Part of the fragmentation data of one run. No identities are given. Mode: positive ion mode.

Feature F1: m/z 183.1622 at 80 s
{57.0707   10 | 72.9374   5 | 74.0970   100 | 80.9879   6 | 102.9487   6 | 113.9639   25 | 116.9663   12 | 117.9660   9 | 131.9740   20 | 132.9585   14 | 135.1030   4 | 139.9816   10 | 140.9823   12 | 155.1178   11 | 155.9750   32 | 159.9684   6 | 165.1013   9 | 177.9561   16}

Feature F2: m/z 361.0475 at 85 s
{209.0005   14 | 212.7946   5 | 224.8222   12 | 227.0107   6 | 258.9481   5 | 333.0532   100}

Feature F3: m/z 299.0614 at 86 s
{53.0455   4 | 96.0861   4 | 266.9983   8 | 281.0526   5 | 283.0299   16 | 299.0613   100}

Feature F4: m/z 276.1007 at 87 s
{58.0317   3 | 78.9110   4 | 84.0450   24 | 120.0809   100 | 148.0243   4 | 154.1056   4 | 178.1450   4 | 186.0908   8 | 224.0532   4 | 224.8261   8 | 231.1126   42 | 235.9070   3 | 259.1064   18 | 271.9253   4}

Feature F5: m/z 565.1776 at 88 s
{94.8789   5 | 136.0728   6 | 224.8257   12 | 235.0188   5 | 323.0731   8 | 331.3715   6 | 341.0613   24 | 359.0712   100 | 369.0528   17 | 519.1698   12 | 537.1814   22}

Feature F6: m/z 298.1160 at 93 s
{70.0654   7 | 151.1286   5 | 160.0551   26 | 224.8260   10 | 229.1106   13 | 246.0251   8 | 254.0612   5 | 257.1074   18 | 269.6979   6 | 272.0760   10 | 275.1180   100 | 277.9731   5 | 284.0299   10 | 298.1143   58}

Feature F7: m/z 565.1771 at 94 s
{70.0657   6 | 89.9107   5 | 200.9987   5 | 224.8303   10 | 323.0496   6 | 341.0620   35 | 359.0713   100 | 369.0560   26 | 431.1447   5 | 519.1697   9 | 537.1840   31}

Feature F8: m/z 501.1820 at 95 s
{70.0658   14 | 137.0701   6 | 179.1180   12 | 224.0027   7 | 224.8328   10 | 235.0216   7 | 253.0305   6 | 277.0667   9 | 293.0619   7 | 295.0751   15 | 323.0711   46 | 358.1309   5 | 427.1737   5 | 445.1942   6 | 473.1875   100}

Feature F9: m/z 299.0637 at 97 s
{84.9604   27 | 87.1141   5 | 91.0587   6 | 97.8933   6 | 193.0174   12 | 220.7912   27 | 271.0976   6 | 283.0314   21 | 299.0612   100}

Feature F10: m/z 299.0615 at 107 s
{98.9990   6 | 267.0003   9 | 279.2723   6 | 283.0298   18 | 299.0611   100}

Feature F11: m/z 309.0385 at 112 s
{80.9486   10 | 140.8305   4 | 163.0857   10 | 168.0136   11 | 168.9540   4 | 235.0190   12 | 261.0345   13 | 279.0450   33 | 309.0381   100}

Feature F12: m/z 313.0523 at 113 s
{84.9600   21 | 224.8163   11 | 224.8376   5 | 237.0542   11 | 255.0647   65 | 273.0760   16 | 285.0576   70 | 303.0685   100}

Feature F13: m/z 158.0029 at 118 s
{72.0813   5 | 78.9976   9 | 97.0080   38 | 106.9922   22 | 113.0599   4 | 125.0026   100 | 130.0648   4}

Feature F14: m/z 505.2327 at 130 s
{84.9602   73 | 102.9702   7 | 120.9804   3 | 219.9816   4 | 220.0063   11 | 267.1002   7 | 285.1118   39 | 295.0952   6 | 303.1225   30 | 303.3376   2 | 313.1065   100 | 331.1172   49 | 336.1223   5}

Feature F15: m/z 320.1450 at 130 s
{55.9310   4 | 91.0210   4 | 92.1115   4 | 104.0139   4 | 184.0455   4 | 193.1326   22 | 214.2231   4 | 224.8243   10 | 240.0580   7 | 251.1232   13 | 254.1227   6 | 269.1357   20 | 279.1192   14 | 287.1450   41 | 294.3019   4 | 294.9398   5 | 297.0924   6 | 297.1293   100 | 315.1399   57 | 320.1448   6}

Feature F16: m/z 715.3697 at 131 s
{70.9349   3 | 84.9602   32 | 102.9704   4 | 224.8314   7 | 232.2153   3 | 267.1007   4 | 274.7530   3 | 285.1108   24 | 295.0963   9 | 303.1222   20 | 313.1069   100 | 331.1180   49 | 488.8268   3 | 492.4026   3 | 564.3201   3}

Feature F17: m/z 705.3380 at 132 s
{74.9317   9 | 224.8116   9 | 267.0990   5 | 285.1117   58 | 303.0792   17 | 303.1226   66 | 321.0886   100 | 339.1006   12 | 378.7368   5 | 477.2360   22 | 487.9675   5 | 495.2039   5 | 513.2151   15}

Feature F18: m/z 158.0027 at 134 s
{72.0813   5 | 78.9976   10 | 97.0079   37 | 106.9922   22 | 113.0601   4 | 125.0026   100 | 130.0648   5 | 148.0184   3}

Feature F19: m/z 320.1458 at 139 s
{140.9029   5 | 193.1339   30 | 224.8674   7 | 224.8898   9 | 251.1226   15 | 254.1260   5 | 269.1342   24 | 279.1194   7 | 287.1454   45 | 297.0922   6 | 297.1294   100 | 315.1395   67 | 320.1468   6}

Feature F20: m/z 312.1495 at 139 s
{70.0658   4 | 74.0969   3 | 158.0390   5 | 160.0551   20 | 167.0815   38 | 187.0660   5 | 224.8069   3 | 229.0769   4 | 243.1286   6 | 253.1122   8 | 268.0814   4 | 269.1079   25 | 271.1220   13 | 286.0917   8 | 287.1172   9 | 289.1336   100 | 307.2558   3 | 312.1479   14}

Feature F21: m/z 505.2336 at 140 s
{84.9602   73 | 102.9709   12 | 220.9085   12 | 225.0412   3 | 237.1916   2 | 267.1020   5 | 285.1121   40 | 295.0975   8 | 303.1223   29 | 313.1067   100 | 313.1692   3 | 331.1168   38 | 336.1223   5}

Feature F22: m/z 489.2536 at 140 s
{106.8665   4 | 118.0708   4 | 146.0804   4 | 193.1332   16 | 224.8238   8 | 233.2114   5 | 251.1241   7 | 269.1348   12 | 279.1183   6 | 287.1440   29 | 297.1289   100 | 315.1394   61 | 320.1488   4 | 479.2698   10 | 489.2531   6}

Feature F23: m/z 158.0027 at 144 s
{72.0816   4 | 78.9975   10 | 97.0080   38 | 106.9922   23 | 113.0597   4 | 125.0026   100 | 148.0185   4}

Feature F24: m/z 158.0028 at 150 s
{72.0813   3 | 78.9976   9 | 97.0079   36 | 106.9922   23 | 113.0600   4 | 125.0026   100 | 130.0652   27 | 148.0181   3}

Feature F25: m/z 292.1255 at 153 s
{70.0406   100 | 74.0971   10 | 103.0257   5 | 125.0156   25 | 145.0756   5 | 221.0263   17 | 292.1243   26}

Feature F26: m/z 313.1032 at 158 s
{113.9448   4 | 120.0809   55 | 182.0600   6 | 224.8492   7 | 240.0594   8 | 254.0925   4 | 285.1083   7 | 296.1025   6 | 303.1187   100 | 313.1027   49}

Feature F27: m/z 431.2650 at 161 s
{57.0706   15 | 74.0969   100 | 78.9741   5 | 87.8705   4 | 189.1545   4 | 218.2396   11 | 218.2654   39 | 254.3003   5 | 279.0857   5 | 303.3339   9 | 312.1697   8 | 399.1715   12 | 400.2864   5}

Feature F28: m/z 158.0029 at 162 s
{72.0814   4 | 78.9976   8 | 97.0080   34 | 106.9922   23 | 113.0597   4 | 125.0026   100 | 148.0184   4}

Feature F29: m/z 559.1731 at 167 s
{217.9590   48 | 276.0413   100 | 303.3244   9 | 306.1212   13}

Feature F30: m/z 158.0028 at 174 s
{72.0814   4 | 78.9975   9 | 97.0079   35 | 106.9922   21 | 113.0599   5 | 125.0026   100 | 148.0183   4}

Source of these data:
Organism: Bacillus subtilis
MS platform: Q Exactive HF
Preparation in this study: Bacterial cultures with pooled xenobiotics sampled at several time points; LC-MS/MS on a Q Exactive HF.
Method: Q Exactive HF
Time: time point 4
Study: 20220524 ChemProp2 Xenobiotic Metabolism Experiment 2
